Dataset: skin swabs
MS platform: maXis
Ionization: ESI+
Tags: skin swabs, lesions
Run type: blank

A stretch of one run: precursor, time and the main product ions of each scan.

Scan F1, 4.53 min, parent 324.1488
```
1) 80.9478 ... 48
2) 153.1294 ... 38
3) 173.0577 ... 62
4) 175.1459 ... 34
5) 187.9746 ... 30
6) 201.0468 ... 146
7) 209.1154 ... 34
8) 217.1967 ... 34
9) 229.1570 ... 31
10) 231.0939 ... 30
11) 231.1745 ... 23
12) 243.2162 ... 27
13) 258.1996 ... 39
14) 258.2760 ... 27
15) 261.2137 ... 34
16) 269.2476 ... 42
17) 279.0942 ... 1000
18) 280.0952 ... 139
19) 280.2926 ... 25
20) 281.0951 ... 22
21) 287.2061 ... 32
22) 289.2137 ... 27
23) 294.2483 ... 23
24) 305.1808 ... 55
25) 307.2458 ... 45
26) 308.2339 ... 27
```

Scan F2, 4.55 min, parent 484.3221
```
1) 87.0420 ... 252
2) 89.0524 ... 452
3) 101.0596 ... 289
4) 103.0748 ... 397
5) 115.0742 ... 289
6) 117.0511 ... 252
7) 117.0889 ... 265
8) 131.0720 ... 301
9) 131.1087 ... 301
10) 133.0844 ... 1000
11) 147.1047 ... 363
12) 162.1070 ... 428
13) 171.1048 ... 311
14) 172.1108 ... 311
15) 175.0945 ... 418
16) 176.1375 ... 218
17) 177.1127 ... 523
18) 187.1274 ... 280
19) 189.1268 ... 258
20) 191.1291 ... 689
21) 193.0455 ... 268
22) 198.1414 ... 394
23) 227.1525 ... 234
24) 228.1249 ... 262
25) 249.1638 ... 301
26) 295.1858 ... 249
27) 310.2180 ... 314
28) 328.1633 ... 237
29) 359.1423 ... 286
30) 385.0866 ... 566
31) 386.0948 ... 255
32) 416.2211 ... 255
33) 427.1983 ... 286
34) 463.1474 ... 218
35) 473.3117 ... 240
36) 482.3647 ... 317
```

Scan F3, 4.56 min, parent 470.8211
```
1) 89.0557 ... 595
2) 103.0763 ... 432
3) 133.0845 ... 953
4) 143.0659 ... 411
5) 146.1243 ... 479
6) 147.1024 ... 868
7) 160.0174 ... 447
8) 161.1240 ... 1000
9) 177.1089 ... 463
10) 187.1309 ... 426
11) 191.1253 ... 742
12) 193.0500 ... 458
13) 214.1421 ... 342
14) 235.1645 ... 411
15) 242.1604 ... 590
16) 254.1910 ... 337
17) 277.8072 ... 368
18) 278.1445 ... 274
19) 287.2075 ... 358
20) 306.1617 ... 700
21) 309.0970 ... 295
22) 347.1960 ... 274
23) 385.0837 ... 374
24) 389.2368 ... 342
25) 400.2344 ... 379
26) 413.1929 ... 416
27) 422.2396 ... 374
28) 425.1730 ... 453
29) 437.2544 ... 384
30) 452.3016 ... 411
31) 453.3008 ... 405
32) 454.3411 ... 400
33) 462.3320 ... 458
34) 467.2511 ... 368
35) 468.2773 ... 337
36) 469.2766 ... 669
```

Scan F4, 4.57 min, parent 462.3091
```
1) 89.0593 ... 1000
2) 101.0587 ... 313
3) 103.0727 ... 346
4) 131.0544 ... 322
5) 131.0912 ... 346
6) 145.0884 ... 460
7) 173.1213 ... 483
8) 177.1110 ... 668
9) 184.0791 ... 351
10) 192.1344 ... 791
11) 205.1532 ... 408
12) 229.1184 ... 346
13) 233.1327 ... 322
14) 235.1546 ... 607
15) 237.1664 ... 298
16) 249.1633 ... 379
17) 252.2343 ... 820
18) 253.1660 ... 507
19) 268.2337 ... 843
20) 279.1731 ... 318
21) 282.0837 ... 308
22) 297.2092 ... 327
23) 319.1311 ... 389
24) 335.2107 ... 374
25) 336.1181 ... 389
26) 355.2334 ... 327
27) 397.2513 ... 417
28) 398.1428 ... 493
29) 399.2554 ... 298
30) 401.2328 ... 313
31) 401.2726 ... 351
32) 402.2238 ... 403
33) 448.3393 ... 422
34) 451.7888 ... 441
35) 459.2800 ... 545
36) 460.2825 ... 583
```

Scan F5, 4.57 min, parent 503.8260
```
1) 89.0604 ... 1000
2) 101.0585 ... 492
3) 131.0767 ... 229
4) 133.0882 ... 667
5) 156.0773 ... 241
6) 157.0957 ... 232
7) 159.1194 ... 295
8) 175.1499 ... 270
9) 191.1300 ... 740
10) 195.1201 ... 308
11) 205.1330 ... 368
12) 233.1870 ... 225
13) 238.1482 ... 273
14) 239.1535 ... 248
15) 262.9527 ... 321
16) 268.2321 ... 444
17) 273.1369 ... 263
18) 275.1791 ... 225
19) 285.1358 ... 355
20) 303.2148 ... 232
21) 329.1903 ... 270
22) 357.2051 ... 254
23) 377.2381 ... 349
24) 377.2729 ... 238
25) 385.0880 ... 235
26) 396.1343 ... 270
27) 429.1084 ... 238
28) 435.1707 ... 238
29) 443.3019 ... 225
30) 459.2928 ... 384
31) 473.0924 ... 308
32) 481.7772 ... 254
33) 495.3155 ... 244
34) 495.8173 ... 260
35) 501.3108 ... 244
36) 501.3568 ... 305
```

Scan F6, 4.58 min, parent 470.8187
```
1) 87.0434 ... 599
2) 89.0575 ... 401
3) 101.0573 ... 494
4) 103.0375 ... 401
5) 103.0728 ... 698
6) 109.1017 ... 407
7) 133.0942 ... 732
8) 143.1068 ... 488
9) 147.0988 ... 564
10) 191.1217 ... 535
11) 205.1158 ... 332
12) 209.1013 ... 704
13) 214.1760 ... 395
14) 227.1380 ... 424
15) 228.1240 ... 459
16) 265.1601 ... 459
17) 312.1308 ... 332
18) 327.1991 ... 291
19) 329.2033 ... 448
20) 337.2224 ... 297
21) 357.1636 ... 407
22) 375.1239 ... 424
23) 381.2498 ... 332
24) 400.2787 ... 326
25) 404.1143 ... 390
26) 423.2244 ... 506
27) 430.1188 ... 337
28) 432.2149 ... 657
29) 434.2391 ... 349
30) 440.2930 ... 488
31) 461.2689 ... 297
32) 468.1506 ... 581
33) 468.2962 ... 372
34) 468.7767 ... 488
35) 469.2710 ... 1000
36) 469.3016 ... 715
```

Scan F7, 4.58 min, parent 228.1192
```
1) 125.1144 ... 125
2) 228.1182 ... 1000
```

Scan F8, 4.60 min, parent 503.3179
```
1) 89.0608 ... 331
2) 133.0833 ... 193
3) 158.1124 ... 290
4) 159.1253 ... 266
5) 177.1050 ... 266
6) 191.1209 ... 365
7) 197.1325 ... 217
8) 235.1386 ... 359
9) 246.1785 ... 186
10) 259.1350 ... 197
11) 264.1806 ... 269
12) 268.2325 ... 214
13) 277.1817 ... 169
14) 281.2234 ... 259
15) 296.2272 ... 190
16) 309.1396 ... 200
17) 325.1224 ... 217
18) 336.8480 ... 231
19) 355.1489 ... 307
20) 357.1966 ... 407
21) 363.2686 ... 228
22) 369.1253 ... 197
23) 371.6872 ... 172
24) 389.2711 ... 259
25) 392.1986 ... 207
26) 415.7347 ... 293
27) 425.1601 ... 248
28) 427.2399 ... 186
29) 450.1485 ... 210
30) 463.0032 ... 190
31) 468.2926 ... 186
32) 469.2866 ... 228
33) 473.1598 ... 293
34) 480.2434 ... 245
35) 483.3772 ... 214
36) 503.3230 ... 1000
```

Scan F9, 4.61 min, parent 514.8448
```
1) 133.0795 ... 409
2) 134.0995 ... 556
3) 147.1019 ... 434
4) 191.1276 ... 333
5) 193.0470 ... 354
6) 219.1200 ... 283
7) 235.0640 ... 328
8) 255.1380 ... 495
9) 274.1335 ... 303
10) 281.1988 ... 404
11) 287.1424 ... 374
12) 309.2096 ... 323
13) 313.1801 ... 313
14) 313.1990 ... 424
15) 322.0263 ... 374
16) 330.1584 ... 273
17) 336.1386 ... 358
18) 342.0775 ... 273
19) 365.2570 ... 374
20) 369.1490 ... 328
21) 395.1690 ... 434
22) 408.2771 ... 409
23) 453.2725 ... 318
24) 456.2716 ... 399
25) 457.2327 ... 263
26) 457.3124 ... 495
27) 477.0088 ... 485
28) 488.2927 ... 349
29) 494.3642 ... 333
30) 498.3109 ... 424
31) 499.2401 ... 298
32) 500.2940 ... 434
33) 506.2031 ... 389
34) 512.3415 ... 707
35) 513.2272 ... 374
36) 513.2977 ... 1000
```

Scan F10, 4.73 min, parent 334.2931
```
1) 86.0622 ... 9
2) 95.0875 ... 10
3) 104.0704 ... 14
4) 115.0476 ... 10
5) 130.0860 ... 17
6) 131.0848 ... 12
7) 142.9384 ... 9
8) 146.1194 ... 10
9) 147.1160 ... 8
10) 160.1001 ... 11
11) 166.1081 ... 22
12) 185.1299 ... 12
13) 187.1584 ... 13
14) 191.1388 ... 20
15) 199.1475 ... 25
16) 203.1568 ... 14
17) 229.1319 ... 11
18) 235.1275 ... 10
19) 242.2465 ... 163
20) 243.2169 ... 14
21) 243.2522 ... 48
22) 247.9831 ... 9
23) 261.1798 ... 11
24) 269.1951 ... 10
25) 271.2063 ... 49
26) 286.2737 ... 63
27) 287.1920 ... 12
28) 288.6958 ... 9
29) 289.2128 ... 13
30) 299.1986 ... 14
31) 301.2108 ... 17
32) 316.2791 ... 18
33) 317.2139 ... 27
34) 318.2089 ... 10
35) 332.2744 ... 10
36) 334.2944 ... 1000
```

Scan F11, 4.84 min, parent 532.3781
```
1) 140.0656 ... 34
2) 142.0582 ... 29
3) 156.0719 ... 26
4) 161.1212 ... 26
5) 186.0801 ... 44
6) 199.0919 ... 63
7) 215.0923 ... 30
8) 229.0866 ... 29
9) 243.1201 ... 173
10) 245.1392 ... 28
11) 272.1478 ... 40
12) 275.1307 ... 37
13) 287.0497 ... 32
14) 288.1398 ... 161
15) 328.1704 ... 28
16) 335.2323 ... 34
17) 355.2654 ... 37
18) 356.2780 ... 101
19) 362.3304 ... 28
20) 363.1858 ... 80
21) 364.1942 ... 813
22) 365.1984 ... 141
23) 366.1986 ... 28
24) 372.2439 ... 29
25) 377.2359 ... 34
26) 400.3012 ... 93
27) 443.3165 ... 79
28) 444.3315 ... 195
29) 445.3326 ... 38
30) 503.0935 ... 25
31) 507.3505 ... 31
32) 511.0295 ... 31
33) 529.3549 ... 29
34) 530.3675 ... 34
35) 530.7968 ... 29
36) 532.3820 ... 1000
```

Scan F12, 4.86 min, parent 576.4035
```
1) 171.0605 ... 26
2) 199.0970 ... 19
3) 228.1183 ... 30
4) 231.1086 ... 17
5) 232.1231 ... 15
6) 243.1159 ... 112
7) 244.1122 ... 34
8) 245.1202 ... 26
9) 287.1463 ... 163
10) 288.1451 ... 35
11) 316.1717 ... 44
12) 331.1732 ... 14
13) 332.1708 ... 21
14) 355.2797 ... 21
15) 356.2723 ... 31
16) 357.2020 ... 21
17) 385.3172 ... 17
18) 390.2094 ... 16
19) 399.2970 ... 25
20) 400.2981 ... 91
21) 401.3103 ... 19
22) 407.2176 ... 77
23) 408.2193 ... 598
24) 409.2241 ... 129
25) 410.2169 ... 38
26) 426.3169 ... 14
27) 444.3313 ... 115
28) 445.3329 ... 21
29) 487.3441 ... 26
30) 488.3536 ... 101
31) 489.3515 ... 37
32) 490.3608 ... 15
33) 494.8051 ... 14
34) 495.1516 ... 14
35) 558.2169 ... 15
36) 576.4077 ... 1000
```

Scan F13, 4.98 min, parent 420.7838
```
1) 131.0760 ... 31
2) 133.0863 ... 32
3) 169.0848 ... 32
4) 215.0856 ... 25
5) 226.2571 ... 48
6) 227.2580 ... 30
7) 245.1001 ... 22
8) 247.2052 ... 26
9) 271.2461 ... 21
10) 282.7280 ... 24
11) 286.6974 ... 23
12) 304.7371 ... 27
13) 315.2237 ... 20
14) 315.7285 ... 28
15) 316.2245 ... 32
16) 334.6939 ... 24
17) 357.2582 ... 30
18) 359.2206 ... 22
19) 387.2495 ... 22
20) 401.7853 ... 30
21) 404.2950 ... 25
22) 409.7926 ... 49
23) 410.2859 ... 23
24) 410.7972 ... 37
25) 418.3515 ... 42
26) 420.7830 ... 1000
```

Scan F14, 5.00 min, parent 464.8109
```
1) 89.0588 ... 139
2) 133.0870 ... 47
3) 142.0588 ... 33
4) 226.2552 ... 70
5) 234.1938 ... 33
6) 270.2415 ... 40
7) 271.1475 ... 38
8) 272.2526 ... 33
9) 282.7286 ... 43
10) 290.7215 ... 33
11) 291.2410 ... 33
12) 308.2079 ... 35
13) 308.7238 ... 48
14) 309.2277 ... 33
15) 330.7433 ... 33
16) 332.2802 ... 63
17) 334.7567 ... 40
18) 352.2286 ... 49
19) 363.2968 ... 34
20) 388.3425 ... 53
21) 404.3442 ... 33
22) 418.3529 ... 91
23) 422.3123 ... 36
24) 440.3038 ... 39
25) 448.3537 ... 41
26) 453.8129 ... 81
27) 454.3211 ... 181
28) 454.8097 ... 58
29) 456.2967 ... 62
30) 462.3808 ... 104
31) 464.8128 ... 1000
```

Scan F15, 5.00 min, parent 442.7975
```
1) 89.0603 ... 136
2) 133.0855 ... 222
3) 147.0994 ... 87
4) 173.1306 ... 55
5) 187.0997 ... 52
6) 195.1153 ... 54
7) 200.1316 ... 49
8) 220.1579 ... 60
9) 224.1823 ... 51
10) 228.2304 ... 50
11) 257.1401 ... 53
12) 261.1365 ... 69
13) 264.2384 ... 59
14) 269.2110 ... 65
15) 274.2328 ... 59
16) 276.2166 ... 61
17) 306.6795 ... 58
18) 307.2153 ... 50
19) 308.7193 ... 101
20) 309.2243 ... 60
21) 334.2636 ... 61
22) 348.2658 ... 95
23) 388.3289 ... 49
24) 393.2092 ... 50
25) 409.8015 ... 59
26) 419.3759 ... 53
27) 423.3686 ... 81
28) 430.2248 ... 78
29) 431.8114 ... 109
30) 432.3102 ... 178
31) 433.7930 ... 55
32) 437.2382 ... 93
33) 440.2964 ... 52
34) 442.7971 ... 1000
```

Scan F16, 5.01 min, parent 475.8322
```
1) 89.0592 ... 449
2) 121.0689 ... 345
3) 133.0843 ... 916
4) 134.0938 ... 268
5) 145.1216 ... 214
6) 177.1133 ... 310
7) 191.1407 ... 242
8) 195.0529 ... 218
9) 221.0814 ... 275
10) 237.0797 ... 904
11) 264.1698 ... 235
12) 269.2167 ... 249
13) 290.7374 ... 240
14) 297.7971 ... 242
15) 318.2587 ... 204
16) 334.7524 ... 228
17) 337.7465 ... 284
18) 344.3176 ... 218
19) 356.7605 ... 211
20) 369.1071 ... 218
21) 391.7059 ... 489
22) 403.7797 ... 305
23) 406.3224 ... 357
24) 415.1196 ... 228
25) 429.1205 ... 425
26) 453.7866 ... 371
27) 457.1571 ... 512
28) 459.2943 ... 1000
29) 462.3755 ... 256
30) 463.3867 ... 209
31) 473.1469 ... 491
32) 473.3184 ... 223
33) 473.3618 ... 258
```

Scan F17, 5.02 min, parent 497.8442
```
1) 89.0605 ... 764
2) 103.0791 ... 178
3) 117.0887 ... 159
4) 133.0859 ... 1000
5) 177.1149 ... 337
6) 178.1226 ... 145
7) 214.1220 ... 144
8) 226.2567 ... 164
9) 230.8406 ... 167
10) 240.2831 ... 144
11) 269.2178 ... 149
12) 274.2656 ... 185
13) 281.2232 ... 219
14) 289.1478 ... 137
15) 301.2223 ... 203
16) 304.2355 ... 304
17) 307.1205 ... 145
18) 312.7315 ... 239
19) 318.2617 ... 270
20) 331.1720 ... 178
21) 333.2822 ... 135
22) 393.7925 ... 193
23) 413.7277 ... 202
24) 414.2209 ... 195
25) 440.2804 ... 144
26) 454.3615 ... 147
27) 466.3019 ... 188
28) 482.8011 ... 181
29) 489.8428 ... 144
30) 494.7066 ... 173
31) 495.1236 ... 636
32) 495.4030 ... 222
33) 496.1343 ... 299
34) 497.8469 ... 673
```

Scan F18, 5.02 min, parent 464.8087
```
1) 101.0588 ... 208
2) 120.0833 ... 185
3) 145.0838 ... 227
4) 149.0234 ... 333
5) 160.1273 ... 208
6) 193.0450 ... 311
7) 213.1128 ... 235
8) 219.1234 ... 198
9) 225.1261 ... 172
10) 231.1394 ... 182
11) 256.2598 ... 203
12) 269.2354 ... 261
13) 277.2173 ... 203
14) 301.2923 ... 237
15) 320.2415 ... 462
16) 321.2036 ... 259
17) 330.3143 ... 237
18) 351.2498 ... 172
19) 361.2162 ... 245
20) 374.3337 ... 185
21) 377.2267 ... 185
22) 379.7412 ... 274
23) 387.2308 ... 248
24) 391.2381 ... 227
25) 409.3073 ... 261
26) 413.7533 ... 269
27) 418.9995 ... 201
28) 429.2743 ... 172
29) 431.8257 ... 293
30) 445.2976 ... 190
31) 453.8365 ... 385
32) 454.3331 ... 177
33) 462.2780 ... 422
34) 462.3485 ... 211
35) 463.2711 ... 322
36) 464.8136 ... 1000
```

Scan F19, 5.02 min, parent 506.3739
```
1) 89.0584 ... 566
2) 125.0992 ... 264
3) 133.0983 ... 241
4) 214.0199 ... 239
5) 216.1420 ... 211
6) 220.1773 ... 206
7) 221.1611 ... 325
8) 247.1954 ... 216
9) 250.2200 ... 249
10) 256.2035 ... 246
11) 259.2164 ... 239
12) 261.1871 ... 368
13) 263.1362 ... 350
14) 276.1884 ... 259
15) 303.1339 ... 221
16) 307.0948 ... 203
17) 309.1981 ... 203
18) 323.2670 ... 353
19) 330.7328 ... 206
20) 349.1427 ... 256
21) 354.2532 ... 409
22) 356.7616 ... 211
23) 372.3205 ... 244
24) 376.3236 ... 203
25) 392.2993 ... 284
26) 407.3264 ... 355
27) 420.7056 ... 320
28) 453.3357 ... 1000
29) 454.3411 ... 447
30) 459.3180 ... 228
31) 462.3795 ... 249
32) 463.4033 ... 211
33) 471.3598 ... 315
34) 492.3513 ... 284
35) 497.8526 ... 277
36) 504.3500 ... 660
```

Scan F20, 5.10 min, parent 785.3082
```
1) 133.0886 ... 133
2) 164.1588 ... 123
3) 177.1233 ... 135
4) 191.1372 ... 136
5) 194.0580 ... 135
6) 201.1680 ... 90
7) 207.1434 ... 148
8) 221.1526 ... 177
9) 228.1350 ... 127
10) 233.0703 ... 102
11) 259.1287 ... 153
12) 323.2610 ... 268
13) 350.2072 ... 125
14) 357.2057 ... 595
15) 358.1129 ... 99
16) 359.2186 ... 122
17) 385.1135 ... 110
18) 409.1815 ... 93
19) 430.1165 ... 93
20) 451.1002 ... 1000
21) 452.1230 ... 173
22) 455.3315 ... 129
23) 464.6899 ... 111
24) 492.1456 ... 146
25) 520.4344 ... 102
26) 577.1276 ... 325
27) 593.5051 ... 109
28) 641.5099 ... 105
29) 685.3662 ... 133
30) 738.4373 ... 93
31) 781.5133 ... 122
32) 782.5035 ... 146
33) 782.5723 ... 101
34) 783.4199 ... 116
35) 783.5142 ... 298
36) 783.5595 ... 103
```

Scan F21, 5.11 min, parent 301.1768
```
1) 107.0718 ... 249
2) 123.1166 ... 840
3) 131.0806 ... 195
4) 139.9892 ... 329
5) 145.0993 ... 262
6) 151.0803 ... 310
7) 155.0841 ... 281
8) 161.0918 ... 224
9) 168.1007 ... 300
10) 171.1027 ... 256
11) 171.1227 ... 431
12) 172.1171 ... 256
13) 173.1315 ... 217
14) 187.1065 ... 163
15) 193.1190 ... 169
16) 197.1277 ... 220
17) 199.1491 ... 454
18) 201.1686 ... 201
19) 215.1714 ... 281
20) 233.1073 ... 166
21) 239.2068 ... 169
22) 245.1580 ... 160
23) 255.1048 ... 166
24) 255.1749 ... 265
25) 255.2159 ... 514
26) 256.1833 ... 188
27) 256.2149 ... 441
28) 257.2402 ... 198
29) 259.1649 ... 329
30) 265.1796 ... 240
31) 267.1946 ... 243
32) 273.2226 ... 345
33) 277.0857 ... 278
34) 285.1891 ... 313
35) 299.1809 ... 265
36) 301.1752 ... 1000
```

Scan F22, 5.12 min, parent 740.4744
```
1) 113.0975 ... 174
2) 147.0763 ... 234
3) 177.0939 ... 236
4) 177.1125 ... 266
5) 177.1663 ... 200
6) 178.1323 ... 161
7) 193.1169 ... 213
8) 195.1320 ... 149
9) 221.1342 ... 335
10) 241.1818 ... 158
11) 267.1919 ... 183
12) 277.1642 ... 147
13) 319.2198 ... 197
14) 324.2563 ... 296
15) 359.1937 ... 149
16) 359.2233 ... 142
17) 360.2184 ... 151
18) 370.2607 ... 179
19) 420.2610 ... 170
20) 431.7573 ... 147
21) 436.7251 ... 232
22) 441.2199 ... 154
23) 446.3199 ... 165
24) 514.2617 ... 158
25) 534.6967 ... 206
26) 554.3004 ... 158
27) 568.0912 ... 170
28) 641.3401 ... 154
29) 691.1997 ... 151
30) 702.1318 ... 145
31) 723.4506 ... 188
32) 737.4221 ... 243
33) 737.4879 ... 245
34) 738.5024 ... 392
35) 738.8602 ... 259
36) 740.4825 ... 1000
```

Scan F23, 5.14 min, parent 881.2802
```
1) 133.0867 ... 56
2) 237.0784 ... 146
3) 299.1198 ... 37
4) 307.1851 ... 47
5) 311.1989 ... 40
6) 385.0880 ... 45
7) 391.2202 ... 43
8) 411.0999 ... 38
9) 414.1096 ... 48
10) 447.2422 ... 44
11) 451.0649 ... 50
12) 475.6536 ... 49
13) 479.7654 ... 37
14) 483.2384 ... 36
15) 504.1215 ... 48
16) 527.2803 ... 43
17) 529.3454 ... 66
18) 532.2216 ... 55
19) 577.1265 ... 48
20) 578.1360 ... 62
21) 579.1491 ... 71
22) 584.0406 ... 40
23) 620.4355 ... 55
24) 646.2179 ... 35
25) 712.1624 ... 55
26) 715.2490 ... 75
27) 716.3860 ... 41
28) 763.1177 ... 55
29) 806.3450 ... 51
30) 856.2277 ... 51
31) 862.0240 ... 35
32) 877.4105 ... 47
33) 877.4942 ... 40
34) 878.5056 ... 82
35) 879.5963 ... 47
36) 881.2845 ... 1000
```

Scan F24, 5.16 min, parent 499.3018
```
1) 109.1039 ... 502
2) 134.0888 ... 392
3) 155.0641 ... 485
4) 163.0971 ... 357
5) 177.1136 ... 732
6) 187.1443 ... 608
7) 188.1514 ... 451
8) 191.1370 ... 408
9) 201.1594 ... 353
10) 210.0969 ... 417
11) 227.1256 ... 302
12) 233.1565 ... 596
13) 237.1671 ... 298
14) 248.1381 ... 430
15) 255.1780 ... 562
16) 279.1600 ... 447
17) 283.1718 ... 281
18) 307.2445 ... 396
19) 319.2243 ... 868
20) 352.9915 ... 438
21) 357.2015 ... 596
22) 359.2204 ... 566
23) 379.1664 ... 302
24) 383.2316 ... 328
25) 391.1152 ... 285
26) 407.2953 ... 306
27) 422.2695 ... 379
28) 425.2830 ... 349
29) 439.2874 ... 379
30) 441.2826 ... 315
31) 453.2983 ... 1000
32) 454.3131 ... 774
33) 455.3091 ... 306
34) 481.2648 ... 498
35) 481.3065 ... 400
36) 497.3412 ... 702
```

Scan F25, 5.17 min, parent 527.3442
```
1) 89.0798 ... 222
2) 101.0622 ... 348
3) 103.0775 ... 215
4) 104.0788 ... 227
5) 121.1025 ... 301
6) 130.0981 ... 232
7) 131.0661 ... 232
8) 133.0866 ... 455
9) 135.1050 ... 192
10) 161.1178 ... 194
11) 162.0336 ... 316
12) 169.0457 ... 192
13) 190.9749 ... 232
14) 196.1371 ... 268
15) 205.1469 ... 311
16) 217.1436 ... 250
17) 225.0787 ... 197
18) 230.0907 ... 212
19) 289.1811 ... 189
20) 296.1855 ... 268
21) 297.6860 ... 187
22) 303.2278 ... 187
23) 318.0151 ... 217
24) 379.1894 ... 192
25) 395.2605 ... 290
26) 406.3453 ... 189
27) 410.1548 ... 199
28) 419.2665 ... 189
29) 424.1590 ... 202
30) 453.3369 ... 194
31) 472.1696 ... 225
32) 512.8441 ... 192
33) 524.8683 ... 192
34) 525.3036 ... 386
35) 525.8245 ... 192
36) 527.3451 ... 1000
```

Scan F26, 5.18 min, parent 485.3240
```
1) 103.0753 ... 567
2) 117.0850 ... 273
3) 147.1027 ... 317
4) 159.1026 ... 179
5) 172.0472 ... 174
6) 178.1128 ... 251
7) 180.0785 ... 231
8) 185.1369 ... 214
9) 191.1476 ... 278
10) 193.1083 ... 192
11) 193.1581 ... 172
12) 205.1457 ... 499
13) 212.1517 ... 179
14) 213.1275 ... 275
15) 236.1210 ... 172
16) 249.1460 ... 342
17) 281.1092 ... 182
18) 287.1988 ... 179
19) 318.1456 ... 182
20) 321.2288 ... 226
21) 322.2261 ... 226
22) 339.1945 ... 165
23) 377.1664 ... 172
24) 383.2324 ... 167
25) 389.2711 ... 305
26) 409.3113 ... 253
27) 434.5221 ... 251
28) 439.3130 ... 189
29) 446.2021 ... 167
30) 460.3091 ... 167
31) 465.3112 ... 229
32) 467.2977 ... 187
33) 470.2852 ... 224
34) 483.2729 ... 233
35) 483.3120 ... 705
36) 485.3237 ... 1000
```

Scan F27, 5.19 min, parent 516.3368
```
1) 89.0608 ... 706
2) 101.0684 ... 502
3) 102.0621 ... 339
4) 133.0910 ... 773
5) 159.1199 ... 421
6) 161.1179 ... 380
7) 161.1315 ... 394
8) 171.1395 ... 534
9) 176.1012 ... 335
10) 176.1388 ... 330
11) 187.1327 ... 407
12) 191.1273 ... 439
13) 199.0977 ... 303
14) 216.1371 ... 642
15) 228.1205 ... 317
16) 233.0717 ... 353
17) 239.1719 ... 348
18) 252.1061 ... 362
19) 265.0046 ... 403
20) 281.2306 ... 326
21) 283.1653 ... 307
22) 291.1731 ... 412
23) 302.1715 ... 416
24) 331.2093 ... 330
25) 342.9233 ... 326
26) 347.1759 ... 1000
27) 426.1926 ... 366
28) 432.2767 ... 421
29) 438.1325 ... 321
30) 451.1748 ... 312
31) 471.2987 ... 471
32) 483.3168 ... 376
33) 497.2918 ... 466
34) 497.3158 ... 479
35) 502.3571 ... 439
36) 513.3192 ... 307
```

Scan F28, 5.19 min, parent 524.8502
```
1) 89.0574 ... 686
2) 133.0830 ... 453
3) 140.0962 ... 700
4) 145.0833 ... 600
5) 148.1002 ... 467
6) 159.0991 ... 453
7) 177.1178 ... 753
8) 187.1659 ... 586
9) 191.0377 ... 586
10) 191.1272 ... 733
11) 201.1245 ... 907
12) 205.1428 ... 493
13) 218.1467 ... 653
14) 226.1466 ... 573
15) 228.1163 ... 533
16) 241.1801 ... 487
17) 242.2149 ... 527
18) 250.1683 ... 607
19) 256.1774 ... 613
20) 266.2163 ... 520
21) 277.1730 ... 500
22) 296.1787 ... 660
23) 311.1676 ... 673
24) 327.2094 ... 653
25) 388.1356 ... 520
26) 430.1566 ... 513
27) 477.8467 ... 467
28) 485.2836 ... 953
29) 500.4881 ... 513
30) 509.3608 ... 567
31) 512.5345 ... 586
32) 522.2891 ... 893
33) 522.3351 ... 527
34) 523.1642 ... 547
35) 523.3202 ... 513
36) 523.3479 ... 1000
```

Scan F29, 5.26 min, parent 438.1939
```
1) 111.0791 ... 370
2) 133.0892 ... 565
3) 147.1001 ... 418
4) 158.1196 ... 453
5) 159.1230 ... 588
6) 166.1451 ... 376
7) 171.0770 ... 429
8) 172.1099 ... 535
9) 179.1416 ... 318
10) 181.0980 ... 406
11) 185.1470 ... 382
12) 189.1246 ... 453
13) 201.1851 ... 559
14) 210.1266 ... 1000
15) 215.1293 ... 306
16) 217.1073 ... 470
17) 258.1287 ... 353
18) 303.1380 ... 312
19) 312.7129 ... 435
20) 335.1359 ... 570
21) 342.7186 ... 476
22) 349.1676 ... 506
23) 351.0373 ... 271
24) 354.2622 ... 376
25) 364.7336 ... 612
26) 378.1913 ... 518
27) 379.1819 ... 347
28) 381.1955 ... 347
29) 395.2288 ... 500
30) 415.1750 ... 618
31) 421.2829 ... 394
32) 422.2740 ... 817
33) 428.8258 ... 541
34) 431.1846 ... 423
35) 436.2702 ... 582
36) 436.3280 ... 876
```

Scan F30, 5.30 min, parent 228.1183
```
1) 139.0187 ... 689
2) 155.1384 ... 689
3) 177.1118 ... 1000
4) 187.9535 ... 377
5) 209.1576 ... 651
```
